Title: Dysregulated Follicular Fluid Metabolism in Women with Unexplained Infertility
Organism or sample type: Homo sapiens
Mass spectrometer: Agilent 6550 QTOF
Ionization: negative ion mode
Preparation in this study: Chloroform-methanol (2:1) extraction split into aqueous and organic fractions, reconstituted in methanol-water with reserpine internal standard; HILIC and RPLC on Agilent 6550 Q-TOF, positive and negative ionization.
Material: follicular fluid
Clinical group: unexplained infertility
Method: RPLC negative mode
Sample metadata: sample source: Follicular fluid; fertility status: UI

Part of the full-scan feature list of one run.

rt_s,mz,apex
661,696.4941,1.9e3
665,542.5063,3.9e3
665,716.5907,3.6e3
665,677.4952,3.5e3
665,718.5365,3.2e3
665,885.0222,9.8e2
669,702.5452,4.1e3
669,718.6071,3.3e3
669,701.6031,3.2e3
669,679.5011,3.0e3
669,674.5870,2.8e3
673,775.5947,3.9e3
673,715.5731,3.0e3
673,874.5571,1.7e3
677,839.5751,2.7e3
677,728.6298,2.7e3
677,876.5766,1.9e3
681,786.5599,3.0e3
681,878.5907,3.0e3
681,772.6544,1.6e3
686,806.6773,3.2e3
686,699.4999,2.9e3
686,899.5663,2.7e3
686,671.2662,1.1e3
689,869.6454,4.1e3
689,878.5204,3.0e3
689,880.6042,2.5e3
693,882.6139,2.0e3
696,769.6218,4.1e3
696,829.0257,1.4e3
704,688.9532,2.3e3
704,884.6279,1.7e3
713,788.9469,3.4e3
713,738.9501,2.9e3
713,984.7425,1.7e3
716,960.7427,4.1e3
716,838.9442,4.1e3
716,936.7427,1.7e3
716,174.9989,1.4e3
717,986.7585,3.9e3
